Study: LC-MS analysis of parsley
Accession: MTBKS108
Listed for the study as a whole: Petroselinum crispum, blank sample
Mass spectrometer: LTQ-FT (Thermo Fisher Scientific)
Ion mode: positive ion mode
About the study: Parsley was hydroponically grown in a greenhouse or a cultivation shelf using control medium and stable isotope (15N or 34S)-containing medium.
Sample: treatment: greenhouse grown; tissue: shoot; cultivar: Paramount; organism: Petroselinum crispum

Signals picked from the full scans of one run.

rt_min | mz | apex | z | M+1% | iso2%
39.60 | 581.593 | 4.3e4 | - | - | -
39.60 | 339.092 | 3.9e4 | - | - | -
39.60 | 613.899 | 3.0e4 | - | - | -
39.63 | 509.223 | 1.3e5 | 1 | 19 | -
39.63 | 501.174 | 5.1e4 | - | - | -
39.63 | 526.205 | 4.1e4 | - | - | -
39.63 | 445.207 | 3.9e4 | 1 | 27 | -
39.63 | 650.014 | 3.8e4 | - | - | -
39.63 | 480.447 | 3.0e4 | - | - | -
39.63 | 690.639 | 2.8e4 | - | - | -
39.63 | 736.679 | 2.6e4 | - | - | -
39.67 | 625.177 | 7.9e4 | 1 | 25 | -
39.67 | 483.198 | 2.8e4 | - | - | -
39.67 | 546.219 | 2.6e4 | 1 | 30 | -
39.70 | 479.213 | 6.1e4 | 1 | 23 | -
39.70 | 689.282 | 5.7e4 | 1 | 28 | -
39.70 | 727.148 | 4.4e4 | 1 | 32 | -
39.70 | 465.233 | 4.1e4 | - | - | -
39.70 | 581.608 | 3.2e4 | - | - | -
39.70 | 526.218 | 3.2e4 | - | - | -
39.70 | 565.119 | 2.6e4 | 1 | 30 | -
39.73 | 615.305 | 4.2e4 | 1 | 18 | -
39.73 | 425.093 | 4.0e4 | 1 | 19 | -
39.73 | 549.124 | 3.5e4 | 1 | 29 | -
39.73 | 569.281 | 3.1e4 | 1 | 27 | 80
39.73 | 389.217 | 3.1e4 | - | - | -
39.76 | 667.151 | 3.1e4 | 1 | 38 | -
39.78 | 379.176 | 5.3e4 | 1 | 18 | -
39.78 | 499.239 | 4.4e4 | 1 | 23 | -
39.83 | 701.266 | 2.7e4 | - | - | -
39.86 | 500.176 | 5.4e4 | - | - | -
39.86 | 496.239 | 4.0e4 | 1 | 24 | -
39.86 | 478.228 | 3.4e4 | - | - | -
39.86 | 650.027 | 3.0e4 | - | - | -
39.86 | 517.203 | 2.9e4 | 1 | 26 | -
39.89 | 474.291 | 9.2e4 | 1 | 23 | -
39.89 | 526.212 | 3.9e4 | - | - | -
39.89 | 451.215 | 3.0e4 | - | - | -
39.92 | 679.224 | 1.1e5 | 1 | 35 | 13
39.92 | 714.261 | 4.4e4 | 1 | 42 | -
39.92 | 536.180 | 4.2e4 | 1 | 31 | -
39.92 | 613.905 | 3.0e4 | - | - | -
39.92 | 552.515 | 2.6e4 | - | - | -
39.92 | 480.454 | 2.6e4 | - | - | -
39.95 | 636.381 | 6.0e4 | 1 | 27 | -
39.95 | 591.322 | 5.8e4 | 1 | 28 | -
39.98 | 314.217 | 1.3e5 | - | - | -
39.98 | 429.269 | 5.8e4 | 1 | 21 | -
39.98 | 297.191 | 3.8e4 | - | - | -
39.98 | 770.438 | 2.9e4 | 1 | 53 | -
40.05 | 352.160 | 6.6e4 | 1 | 17 | -
40.05 | 459.698 | 4.4e4 | 2 | 41 | -
40.05 | 565.119 | 3.5e4 | 1 | 39 | -
40.05 | 649.974 | 3.0e4 | - | - | -
40.05 | 581.553 | 2.9e4 | - | - | -
40.08 | 522.218 | 8.6e4 | 1 | 28 | 8
40.08 | 441.233 | 4.8e4 | 1 | 19 | -
40.12 | 406.244 | 1.0e5 | 1 | 19 | -
40.12 | 682.386 | 6.9e4 | 1 | 31 | -
40.12 | 729.178 | 3.7e4 | 1 | 21 | -
40.12 | 340.103 | 3.4e4 | 1 | 23 | -
40.12 | 517.228 | 3.1e4 | 1 | 34 | -
40.12 | 443.298 | 3.1e4 | - | - | -
40.15 | 526.178 | 3.2e4 | - | - | -
40.15 | 528.265 | 2.5e4 | 1 | 33 | -
40.18 | 465.233 | 1.2e5 | 1 | 28 | -
40.18 | 631.260 | 6.2e4 | 1 | 24 | -
40.18 | 526.229 | 5.9e4 | 1 | 34 | -
40.21 | 500.170 | 6.7e4 | - | - | -
40.21 | 447.223 | 4.9e4 | 1 | 28 | -
40.21 | 503.189 | 3.9e4 | 1 | 26 | -
40.24 | 416.249 | 5.5e4 | 1 | 22 | -
40.24 | 580.300 | 3.0e4 | - | - | -
40.27 | 581.568 | 3.7e4 | - | - | -
40.27 | 526.185 | 3.6e4 | - | - | -
40.27 | 649.988 | 3.3e4 | - | - | -
40.27 | 480.429 | 2.7e4 | - | - | -
40.27 | 613.877 | 2.6e4 | - | - | -
40.33 | 400.218 | 9.3e4 | 1 | 16 | -
40.33 | 504.338 | 7.2e4 | 1 | 24 | -
40.33 | 813.209 | 3.7e4 | 1 | 40 | -
40.33 | 648.326 | 2.7e4 | 1 | 27 | -
40.36 | 581.572 | 3.6e4 | - | - | -
40.40 | 398.202 | 4.3e4 | 1 | 19 | -
40.40 | 522.182 | 3.1e4 | - | - | -
40.40 | 508.203 | 2.9e4 | 1 | 20 | -
40.40 | 516.265 | 2.6e4 | 1 | 23 | -
40.43 | 499.239 | 9.0e4 | 1 | 22 | -
40.43 | 621.182 | 5.9e4 | 1 | 26 | -
40.43 | 627.156 | 5.4e4 | 1 | 28 | -
40.43 | 353.163 | 4.0e4 | 1 | 18 | -
40.43 | 650.342 | 3.7e4 | 1 | 37 | -
40.46 | 571.224 | 9.7e4 | 1 | 23 | -
40.46 | 409.129 | 9.3e4 | 1 | 16 | 7
40.46 | 416.231 | 8.0e4 | 1 | 17 | -
40.46 | 384.223 | 5.3e4 | 1 | 16 | -
40.46 | 588.250 | 4.6e4 | 1 | 36 | -
40.49 | 733.308 | 4.6e4 | 1 | 25 | -
40.49 | 404.119 | 3.4e4 | 1 | 24 | -
40.49 | 659.331 | 2.7e4 | 1 | 31 | -
40.52 | 562.177 | 3.5e4 | 1 | 28 | -
40.56 | 594.370 | 1.0e5 | 1 | 24 | -
40.56 | 453.210 | 7.7e4 | 1 | 22 | 8
40.56 | 415.254 | 6.5e4 | 1 | 22 | -
40.56 | 521.187 | 4.0e4 | - | - | -
40.56 | 468.208 | 2.7e4 | 1 | 22 | -
40.56 | 460.239 | 2.6e4 | - | - | -
40.56 | 433.170 | 2.6e4 | 1 | 27 | -
40.59 | 341.138 | 6.9e4 | 1 | 22 | -
40.59 | 609.202 | 2.6e4 | 1 | 28 | -
40.59 | 491.212 | 2.6e4 | 1 | 25 | -
40.62 | 328.196 | 8.2e4 | - | - | -
40.62 | 757.219 | 6.5e4 | 1 | 40 | -
40.62 | 650.001 | 3.7e4 | - | - | -
40.68 | 447.223 | 4.3e4 | 1 | 28 | -
40.71 | 434.202 | 3.2e4 | - | - | -
40.71 | 870.470 | 3.2e4 | 1 | 39 | -
40.75 | 349.126 | 6.9e4 | 1 | 12 | -
40.75 | 356.228 | 2.8e4 | - | - | -
40.75 | 374.220 | 2.7e4 | - | - | -
40.78 | 807.356 | 2.6e4 | 1 | 42 | -
40.78 | 463.218 | 2.6e4 | 1 | 28 | -
40.81 | 311.170 | 5.2e4 | 1 | 17 | -
40.81 | 581.582 | 4.3e4 | - | - | -
40.81 | 526.193 | 4.3e4 | - | - | -
40.81 | 613.888 | 3.0e4 | - | - | -
40.81 | 552.504 | 2.7e4 | - | - | -
40.81 | 690.624 | 2.6e4 | - | - | -
40.83 | 680.407 | 3.1e4 | - | - | -
40.86 | 673.305 | 7.1e4 | 1 | 36 | -
40.86 | 581.573 | 3.5e4 | - | - | -
40.86 | 348.202 | 3.3e4 | 1 | 21 | -
40.86 | 486.154 | 2.7e4 | 1 | 39 | -
40.89 | 473.296 | 6.0e4 | 1 | 23 | -
40.89 | 635.349 | 3.8e4 | 1 | 37 | -
40.89 | 652.356 | 3.7e4 | 1 | 35 | -
40.89 | 526.177 | 3.1e4 | - | - | -
40.89 | 581.562 | 3.0e4 | - | - | -
40.92 | 418.255 | 3.0e4 | - | - | -
40.94 | 423.202 | 6.9e4 | 1 | 16 | -
40.94 | 526.199 | 4.6e4 | - | - | -
40.94 | 552.507 | 2.6e4 | - | - | -
40.97 | 650.004 | 4.2e4 | - | - | -
40.97 | 480.441 | 3.4e4 | - | - | -
40.97 | 613.895 | 3.3e4 | - | - | -
40.97 | 736.664 | 3.1e4 | - | - | -
40.97 | 348.202 | 2.9e4 | 1 | 24 | -
40.97 | 1104.982 | 2.5e4 | - | - | -
41.00 | 473.259 | 1.3e5 | 1 | 20 | -
41.00 | 581.597 | 5.0e4 | - | - | -
41.00 | 526.209 | 4.5e4 | - | - | -
41.00 | 650.019 | 4.0e4 | - | - | -
41.00 | 613.908 | 3.3e4 | - | - | -
41.00 | 480.453 | 3.2e4 | - | - | -
41.00 | 690.640 | 3.0e4 | - | - | -
41.00 | 490.276 | 2.8e4 | - | - | -
41.00 | 736.681 | 2.7e4 | - | - | -
41.00 | 498.255 | 2.6e4 | - | - | -
41.00 | 726.412 | 2.6e4 | 1 | 42 | -
41.03 | 631.260 | 6.3e4 | 1 | 30 | -
41.03 | 518.317 | 4.0e4 | 1 | 26 | -
41.03 | 183.086 | 3.0e4 | - | - | -
41.03 | 815.202 | 2.9e4 | 1 | 44 | -
41.06 | 465.233 | 1.2e5 | 1 | 24 | -
41.06 | 511.239 | 5.8e4 | 1 | 26 | -
41.06 | 528.265 | 4.4e4 | 1 | 29 | -
41.12 | 443.148 | 3.4e4 | 1 | 16 | -
41.12 | 581.562 | 3.3e4 | - | - | -
41.16 | 479.189 | 9.6e4 | 1 | 21 | -
41.16 | 340.103 | 4.4e4 | - | - | -
41.16 | 486.291 | 3.1e4 | 1 | 22 | -
41.16 | 551.213 | 2.7e4 | 1 | 29 | -
41.19 | 756.405 | 1.3e5 | 1 | 33 | 8
41.22 | 607.202 | 3.6e4 | 1 | 36 | -
41.22 | 340.160 | 3.4e4 | - | - | -
41.22 | 451.064 | 3.3e4 | 1 | 26 | -
41.22 | 521.260 | 2.9e4 | 1 | 26 | -
41.27 | 616.260 | 4.3e4 | 1 | 29 | -
41.27 | 419.170 | 2.9e4 | - | - | -
41.27 | 613.881 | 2.8e4 | - | - | -
41.30 | 548.364 | 4.9e4 | - | - | -
41.30 | 566.281 | 3.5e4 | 1 | 29 | -
41.30 | 395.097 | 3.0e4 | - | - | -
41.30 | 480.443 | 2.7e4 | - | - | -
41.32 | 340.103 | 9.3e4 | - | - | -
41.32 | 608.219 | 3.8e4 | - | - | -
41.35 | 843.220 | 7.4e4 | 1 | 40 | 11
41.35 | 581.556 | 4.4e4 | - | - | -
41.35 | 526.175 | 4.3e4 | - | - | -
41.35 | 649.972 | 4.2e4 | - | - | -
41.35 | 613.868 | 3.0e4 | - | - | -
41.35 | 480.419 | 3.0e4 | - | - | -
41.38 | 638.396 | 3.7e4 | 1 | 33 | -
41.38 | 480.428 | 2.9e4 | - | - | -
41.41 | 436.218 | 7.7e4 | 1 | 23 | -
41.41 | 460.275 | 5.0e4 | 1 | 21 | -
41.41 | 450.197 | 3.7e4 | - | - | -
41.41 | 846.303 | 3.1e4 | 1 | 43 | -
41.41 | 183.086 | 2.7e4 | - | - | -
41.41 | 358.237 | 2.7e4 | - | - | -
